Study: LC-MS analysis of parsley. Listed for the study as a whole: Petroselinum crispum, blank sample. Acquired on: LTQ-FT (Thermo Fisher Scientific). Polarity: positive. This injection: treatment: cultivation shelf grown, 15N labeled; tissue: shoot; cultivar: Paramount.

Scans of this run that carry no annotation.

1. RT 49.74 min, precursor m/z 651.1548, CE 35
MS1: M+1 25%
```
271.075|100
519.151|66
520.183|15
272.073|13
565.133|6
433.146|5
475.185|3
403.297|2
501.266|1
434.135|1
566.291|1
476.219|1
```

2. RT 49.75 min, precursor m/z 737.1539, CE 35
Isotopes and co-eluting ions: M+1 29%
```
271.076|100
605.271|83
519.161|19
651.244|5
561.206|3
403.256|2
719.233|2
693.241|2
587.315|2
483.217|1
313.145|1
433.216|1
```

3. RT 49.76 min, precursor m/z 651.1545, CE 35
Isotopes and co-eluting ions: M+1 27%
```
271.056|100
519.167|60
565.228|6
433.083|5
475.161|4
403.253|2
501.304|2
633.084|1
313.117|1
```

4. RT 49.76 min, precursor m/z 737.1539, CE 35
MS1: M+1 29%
```
271.125|100
605.194|93
519.179|22
606.184|11
272.202|7
651.168|6
520.285|3
561.200|3
403.184|2
719.151|2
483.249|1
489.274|1
433.112|1
449.125|1
```

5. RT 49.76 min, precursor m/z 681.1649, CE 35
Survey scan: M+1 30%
```
301.103|100
549.158|47
286.174|9
595.092|6
463.203|5
505.085|3
258.129|3
433.218|2
663.234|2
531.273|2
637.152|1
662.363|1
```

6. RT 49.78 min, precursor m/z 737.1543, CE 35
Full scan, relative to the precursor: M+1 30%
```
271.081|100
605.180|89
519.236|18
651.193|7
561.183|3
403.181|2
693.213|2
587.161|2
433.066|1
313.167|1
489.179|1
647.251|1
483.391|1
```

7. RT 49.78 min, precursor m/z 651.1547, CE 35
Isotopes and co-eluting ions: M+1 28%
```
271.082|100
519.242|63
433.053|5
565.185|5
475.223|4
403.174|3
501.230|2
313.134|2
633.309|1
```

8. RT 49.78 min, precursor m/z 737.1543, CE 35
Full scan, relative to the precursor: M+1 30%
```
605.191|100
271.094|98
519.139|20
606.240|13
272.101|9
651.212|5
520.179|3
403.259|3
561.185|3
719.251|1
693.210|1
587.250|1
433.250|1
313.134|1
```

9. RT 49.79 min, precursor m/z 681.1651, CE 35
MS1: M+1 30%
```
301.121|100
549.280|50
286.176|10
595.138|6
463.184|4
505.125|4
258.019|3
663.321|2
433.312|2
531.283|2
662.482|1
```

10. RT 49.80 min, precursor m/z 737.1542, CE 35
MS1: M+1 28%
```
271.041|100
605.192|100
519.159|17
651.145|5
561.185|4
403.158|2
313.200|2
587.237|2
433.295|1
449.171|1
719.258|1
```

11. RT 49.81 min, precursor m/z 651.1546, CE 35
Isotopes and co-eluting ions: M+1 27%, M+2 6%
```
271.079|100
519.146|59
565.156|5
433.215|5
475.215|3
403.159|2
633.193|2
501.235|1
313.127|1
```

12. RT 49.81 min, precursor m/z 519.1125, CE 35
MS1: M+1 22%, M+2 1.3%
```
271.113|100
433.117|22
475.180|4
501.211|4
```

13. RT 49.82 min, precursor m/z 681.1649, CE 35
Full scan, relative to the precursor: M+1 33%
```
301.141|100
549.162|52
286.148|12
595.119|6
463.191|5
505.268|3
433.198|3
258.123|2
531.182|2
663.238|2
662.329|1
343.243|1
```

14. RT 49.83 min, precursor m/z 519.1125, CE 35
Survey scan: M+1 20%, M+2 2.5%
```
271.075|100
433.148|24
475.152|4
501.229|3
```

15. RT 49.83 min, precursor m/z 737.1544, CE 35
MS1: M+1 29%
```
605.167|100
271.081|91
519.232|18
651.191|7
403.101|4
561.202|4
719.347|1
587.136|1
313.208|1
```

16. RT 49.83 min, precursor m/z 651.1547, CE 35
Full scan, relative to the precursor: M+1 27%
```
271.060|100
519.138|61
433.147|6
565.159|5
475.158|3
403.218|2
607.127|1
313.156|1
501.115|1
```

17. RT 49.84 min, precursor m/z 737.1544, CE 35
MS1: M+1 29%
```
605.185|100
271.074|84
606.192|18
519.134|16
272.021|10
651.169|5
520.210|3
561.184|3
403.187|3
587.202|1
719.241|1
433.088|1
313.170|1
652.181|1
```

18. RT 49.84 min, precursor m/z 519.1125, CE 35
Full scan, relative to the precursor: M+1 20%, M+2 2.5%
```
271.092|100
272.192|22
433.114|22
434.113|7
475.172|4
501.056|3
476.101|1
502.118|1
```

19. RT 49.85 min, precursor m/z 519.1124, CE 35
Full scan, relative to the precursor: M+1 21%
```
271.079|100
433.158|25
475.157|3
501.221|3
```

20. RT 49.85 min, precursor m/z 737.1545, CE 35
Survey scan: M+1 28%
```
605.170|100
271.068|89
519.176|14
651.288|5
561.282|4
403.263|3
587.189|2
719.086|2
693.403|1
313.197|1
```

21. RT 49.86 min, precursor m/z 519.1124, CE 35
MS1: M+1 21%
```
271.092|100
272.099|30
433.088|23
434.151|11
475.180|4
501.149|2
476.227|1
502.203|1
```

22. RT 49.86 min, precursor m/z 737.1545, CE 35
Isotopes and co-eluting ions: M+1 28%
```
605.175|100
271.093|82
606.142|17
519.160|15
272.070|8
651.083|5
561.128|4
403.214|3
520.264|2
587.173|1
719.233|1
313.075|1
652.167|1
693.224|1
```

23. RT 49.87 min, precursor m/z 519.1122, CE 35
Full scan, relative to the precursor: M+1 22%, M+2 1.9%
```
271.083|100
433.173|25
475.122|4
501.190|3
```

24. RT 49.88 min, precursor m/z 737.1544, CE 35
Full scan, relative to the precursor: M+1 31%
```
605.178|100
271.103|85
519.137|15
651.220|5
561.268|4
403.245|2
719.149|2
587.247|2
489.301|1
313.176|1
```

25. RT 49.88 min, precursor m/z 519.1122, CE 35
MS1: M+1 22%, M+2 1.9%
```
271.096|100
272.076|33
433.117|22
434.143|10
475.185|4
501.152|3
476.172|2
502.170|1
```

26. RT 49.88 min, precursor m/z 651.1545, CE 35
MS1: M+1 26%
```
271.082|100
519.177|63
565.204|5
433.162|4
475.244|3
403.250|2
633.235|1
501.236|1
313.176|1
```

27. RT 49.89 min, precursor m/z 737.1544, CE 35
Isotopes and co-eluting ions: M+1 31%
```
605.178|100
271.076|80
606.161|20
519.159|14
272.047|8
561.155|5
651.096|4
520.223|3
403.239|3
587.223|1
652.231|1
719.176|1
489.080|1
313.190|1
```

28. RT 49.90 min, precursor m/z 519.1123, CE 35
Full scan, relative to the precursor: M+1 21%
```
271.113|100
433.126|21
475.251|4
501.255|3
```

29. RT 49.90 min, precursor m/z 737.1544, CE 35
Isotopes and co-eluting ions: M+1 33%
```
605.189|100
271.081|79
519.080|13
651.217|6
561.169|5
587.290|2
403.181|2
```

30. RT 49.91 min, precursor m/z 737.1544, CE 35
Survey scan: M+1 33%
```
605.164|100
271.092|71
606.279|18
519.150|12
272.103|8
651.158|5
561.142|5
403.172|3
520.184|2
587.184|2
693.180|1
719.155|1
```

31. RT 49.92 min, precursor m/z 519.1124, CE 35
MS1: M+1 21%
```
271.064|100
433.105|26
475.147|4
501.108|2
```

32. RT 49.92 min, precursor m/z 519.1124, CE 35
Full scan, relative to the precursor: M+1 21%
```
271.084|100
272.062|26
433.112|22
434.135|8
475.174|4
501.106|3
476.281|2
502.201|1
```

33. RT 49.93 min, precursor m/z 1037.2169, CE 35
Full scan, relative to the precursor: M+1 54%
```
1018.371|100
992.400|78
873.422|47
981.550|46
825.380|45
762.254|44
707.194|39
473.944|33
1005.656|33
759.644|28
573.380|28
395.692|28
547.153|28
801.426|28
```

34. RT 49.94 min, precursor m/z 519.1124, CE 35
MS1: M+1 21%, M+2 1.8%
```
271.074|100
433.113|22
475.229|4
501.256|4
```

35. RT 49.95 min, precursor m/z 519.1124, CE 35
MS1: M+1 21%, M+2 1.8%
```
271.109|100
272.100|25
433.126|22
434.126|8
475.123|4
501.167|3
476.225|1
502.202|1
```

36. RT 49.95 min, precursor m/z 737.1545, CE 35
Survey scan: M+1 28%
```
605.220|100
271.060|73
519.212|14
561.155|6
651.230|5
403.298|3
719.281|2
587.185|1
313.092|1
693.191|1
316.925|1
```

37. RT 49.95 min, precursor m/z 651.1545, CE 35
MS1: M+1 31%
```
271.107|100
519.249|61
433.140|5
565.214|5
475.293|3
403.184|2
633.386|1
501.254|1
313.134|1
607.265|1
```

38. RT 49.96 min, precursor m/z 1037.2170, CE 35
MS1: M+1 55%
```
1018.617|100
886.477|48
530.457|40
1019.608|36
760.574|34
619.571|31
720.688|28
603.133|28
451.428|27
918.349|25
877.878|25
960.195|24
930.236|23
730.397|22
```

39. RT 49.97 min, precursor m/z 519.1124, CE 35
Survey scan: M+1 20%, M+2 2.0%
```
271.061|100
433.089|24
475.122|4
501.260|3
```

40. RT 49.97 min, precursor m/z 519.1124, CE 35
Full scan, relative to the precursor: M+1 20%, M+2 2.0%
```
271.106|100
272.111|28
433.134|21
434.111|11
475.208|4
501.196|2
502.166|1
476.216|1
```

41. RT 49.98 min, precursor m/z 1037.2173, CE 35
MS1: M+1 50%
```
801.730|100
1019.704|72
993.745|65
658.190|64
1009.706|63
840.915|62
367.163|55
718.387|51
982.297|48
894.387|46
896.320|43
1027.590|42
975.687|42
507.503|39
```

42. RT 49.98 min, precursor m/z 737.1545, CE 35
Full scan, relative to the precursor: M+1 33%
```
605.203|100
271.106|71
519.243|12
561.209|5
651.213|5
587.147|2
403.372|2
```

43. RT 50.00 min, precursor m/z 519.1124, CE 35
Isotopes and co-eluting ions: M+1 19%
```
271.068|100
433.200|22
475.153|4
501.188|3
```

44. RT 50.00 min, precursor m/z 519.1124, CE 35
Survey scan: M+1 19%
```
271.070|100
272.041|30
433.147|21
434.126|11
475.226|4
501.136|3
476.157|2
502.248|1
```

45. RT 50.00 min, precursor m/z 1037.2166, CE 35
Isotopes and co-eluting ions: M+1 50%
```
699.091|100
816.417|72
662.055|71
747.513|64
877.925|60
651.513|57
469.250|49
977.398|47
351.164|47
638.950|47
519.230|41
613.318|38
752.348|35
1018.621|34
```

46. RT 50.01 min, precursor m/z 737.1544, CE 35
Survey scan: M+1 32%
```
605.188|100
271.098|62
519.246|12
561.238|5
651.300|4
403.091|3
587.353|1
693.276|1
719.323|1
```

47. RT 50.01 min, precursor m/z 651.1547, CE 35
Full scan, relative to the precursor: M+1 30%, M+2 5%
```
271.187|100
519.159|59
565.253|5
433.239|5
475.136|3
403.105|2
501.138|2
633.310|1
```

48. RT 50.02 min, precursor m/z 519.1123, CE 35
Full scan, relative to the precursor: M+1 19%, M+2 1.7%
```
271.086|100
433.130|24
475.109|4
501.133|2
```

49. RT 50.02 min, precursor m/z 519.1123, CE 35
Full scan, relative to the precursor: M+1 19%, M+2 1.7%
```
271.104|100
272.102|35
433.103|20
434.085|12
475.155|4
501.135|3
476.265|2
502.283|2
```

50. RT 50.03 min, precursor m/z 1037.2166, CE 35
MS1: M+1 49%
```
875.752|100
935.005|50
777.025|48
635.625|43
484.286|38
817.681|38
733.484|35
1008.630|30
1015.337|25
639.713|24
505.724|24
355.278|22
880.394|20
784.811|19
```

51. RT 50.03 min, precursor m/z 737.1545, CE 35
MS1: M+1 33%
```
605.188|100
271.099|66
519.203|11
651.190|6
561.142|5
403.232|2
719.164|2
587.170|2
313.165|1
693.207|1
```

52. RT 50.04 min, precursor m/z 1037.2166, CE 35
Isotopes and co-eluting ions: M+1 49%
```
1019.296|100
519.262|63
560.384|50
627.389|42
891.634|40
829.647|39
1005.337|39
885.454|38
1001.294|38
863.942|37
705.358|37
654.439|36
912.142|31
699.301|31
```

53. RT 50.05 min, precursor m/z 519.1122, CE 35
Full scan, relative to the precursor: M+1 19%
```
271.088|100
433.153|24
475.191|4
501.243|3
```

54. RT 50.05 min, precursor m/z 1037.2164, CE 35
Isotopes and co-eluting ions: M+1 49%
```
1019.542|100
1021.026|71
993.345|67
837.558|66
1005.431|62
1004.752|58
843.615|47
910.663|42
540.435|42
921.397|41
421.497|38
495.414|37
862.917|36
823.600|32
```

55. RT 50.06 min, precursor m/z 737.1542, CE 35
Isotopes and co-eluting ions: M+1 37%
```
605.251|100
271.096|64
519.236|13
561.213|6
651.169|4
403.178|2
587.241|2
718.909|1
```

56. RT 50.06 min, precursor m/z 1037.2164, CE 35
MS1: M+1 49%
```
1019.571|100
479.148|36
994.167|26
1001.779|21
834.987|20
1011.130|18
1021.272|18
802.938|17
885.694|16
385.232|14
654.448|13
951.159|12
846.580|11
725.421|11
```

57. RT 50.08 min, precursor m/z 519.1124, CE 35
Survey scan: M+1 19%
```
271.061|100
433.096|26
475.136|5
501.233|3
```

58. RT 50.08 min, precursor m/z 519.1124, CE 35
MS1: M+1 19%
```
271.127|100
272.095|29
433.127|22
434.164|9
475.158|4
476.235|2
501.146|2
502.257|1
```

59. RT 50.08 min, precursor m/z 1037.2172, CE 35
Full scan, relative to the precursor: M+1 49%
```
879.174|100
678.398|79
789.331|77
1019.375|74
811.868|73
1018.372|62
1014.768|58
574.220|57
827.651|50
982.784|44
430.917|43
721.452|42
486.827|41
873.206|41
```

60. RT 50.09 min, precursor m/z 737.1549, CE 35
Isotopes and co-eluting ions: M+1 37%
```
605.172|100
271.117|59
519.113|10
561.278|5
651.138|5
403.165|2
719.278|2
587.197|1
```
